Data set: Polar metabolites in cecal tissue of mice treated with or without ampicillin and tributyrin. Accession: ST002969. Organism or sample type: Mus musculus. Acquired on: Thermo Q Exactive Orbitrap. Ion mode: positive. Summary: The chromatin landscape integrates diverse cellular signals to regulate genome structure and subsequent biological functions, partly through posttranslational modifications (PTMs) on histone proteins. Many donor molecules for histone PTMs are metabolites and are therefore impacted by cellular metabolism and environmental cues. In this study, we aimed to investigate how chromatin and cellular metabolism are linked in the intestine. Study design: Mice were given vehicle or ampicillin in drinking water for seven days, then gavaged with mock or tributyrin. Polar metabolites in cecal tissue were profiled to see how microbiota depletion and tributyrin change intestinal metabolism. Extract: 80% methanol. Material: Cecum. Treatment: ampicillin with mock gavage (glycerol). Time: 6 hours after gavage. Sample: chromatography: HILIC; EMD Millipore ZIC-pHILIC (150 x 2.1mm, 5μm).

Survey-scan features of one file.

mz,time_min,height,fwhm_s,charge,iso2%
154.050,4.88,1.7e5,9,-,-
302.196,4.88,1.6e5,11,-,-
97.065,4.88,1.5e5,13,-,-
87.044,4.88,1.3e5,9,-,-
136.039,4.88,1.3e5,7,-,-
416.337,4.88,1.2e5,9,-,-
303.174,4.88,1.1e5,7,-,-
200.074,4.88,1.1e5,7,-,-
231.018,4.88,9.0e4,7,-,-
319.227,4.88,8.5e4,9,-,-
150.058,4.88,8.3e4,7,-,-
206.085,4.88,8.3e4,9,-,-
342.264,4.88,8.1e4,7,-,-
183.102,4.88,7.7e4,13,-,-
201.112,4.88,7.5e4,9,-,-
173.129,4.88,7.2e4,9,-,-
360.362,4.88,5.3e4,7,-,-
414.321,4.88,5.2e4,9,-,-
181.108,4.88,4.8e4,9,-,-
58.065,4.88,4.6e4,65,-,-
478.321,4.88,5.7e5,13,1,-
533.325,4.88,5.1e5,9,1,-
471.281,4.88,3.9e5,11,1,-
452.313,4.88,3.3e5,9,1,-
536.269,4.88,2.9e5,9,-,-
446.259,4.88,2.7e5,7,-,-
498.288,4.88,2.6e5,9,1,-
516.298,4.88,2.6e5,9,-,-
516.208,4.88,2.3e5,11,1,-
490.285,4.88,1.7e5,7,-,-
694.464,4.88,1.5e5,7,1,-
484.281,4.88,1.4e5,9,-,-
625.265,4.88,1.4e5,7,-,-
753.448,4.88,1.3e5,9,-,-
529.294,4.88,1.2e5,7,-,-
808.512,4.88,9.7e4,11,-,-
769.592,4.88,9.0e4,48,-,-
863.562,4.88,8.0e4,13,-,-
737.579,4.88,5.3e4,9,-,-
132.102,4.91,5.6e5,13,1,-
332.331,4.91,2.4e5,9,-,-
316.248,4.91,1.8e5,9,-,-
160.043,4.91,1.3e5,11,-,-
314.232,4.91,1.2e5,9,-,-
251.114,4.91,1.2e5,11,-,-
287.055,4.91,9.7e4,7,-,-
246.134,4.91,8.6e4,11,-,-
177.066,4.91,8.5e4,7,-,-
388.306,4.91,6.7e4,9,-,-
271.060,4.91,6.3e4,7,-,-
131.081,4.91,4.9e4,56,-,-
249.134,4.91,4.9e4,13,-,-
252.144,4.91,4.7e4,7,-,-
315.134,4.91,4.3e4,7,-,-
762.527,4.91,5.5e5,13,1,-
840.573,4.91,4.8e5,14,-,-
666.433,4.91,3.0e5,9,1,-
786.528,4.91,2.2e5,11,1,-
810.528,4.91,1.6e5,13,1,-
608.465,4.91,1.4e5,16,-,-
740.522,4.91,1.1e5,46,-,-
776.547,4.91,9.9e4,7,-,-
842.583,4.91,9.8e4,13,-,-
647.509,4.91,9.6e4,9,-,-
477.139,4.91,8.9e4,13,-,-
654.378,4.91,8.5e4,7,-,-
623.319,4.91,8.3e4,7,-,-
784.511,4.91,7.9e4,9,-,-
834.527,4.91,7.8e4,11,-,-
778.573,4.91,7.4e4,71,-,-
499.322,4.91,7.2e4,7,-,-
839.632,4.91,6.4e4,30,-,-
192.069,4.93,4.8e5,9,-,-
170.092,4.93,1.7e5,11,-,-
284.331,4.93,1.6e5,13,-,-
196.076,4.93,1.5e5,9,-,-
204.069,4.93,1.4e5,11,-,-
164.092,4.93,1.1e5,9,-,-
228.269,4.93,1.1e5,48,-,-
186.058,4.93,8.8e4,11,-,-
362.254,4.93,6.5e4,9,-,-
306.181,4.93,5.6e4,9,-,-
259.129,4.93,5.6e4,9,-,-
199.108,4.93,5.2e4,13,-,-
200.128,4.93,4.6e4,159,-,-
606.553,4.94,1.6e5,15,-,-
844.605,4.94,1.1e5,22,-,-
706.538,4.94,9.5e4,48,-,-
837.616,4.94,8.6e4,43,-,-
846.620,4.94,8.6e4,28,-,-
775.602,4.94,7.3e4,13,-,-
864.571,4.94,6.7e4,11,-,-
491.300,4.94,5.9e4,7,-,-
755.576,4.94,5.3e4,48,-,-
718.573,4.94,4.9e4,50,-,-
450.290,4.94,4.4e4,65,-,-
216.159,4.97,4.3e5,11,1,-
198.149,4.97,4.2e5,13,1,-
127.050,4.97,2.9e5,13,-,-
250.129,4.97,2.0e5,11,-,-
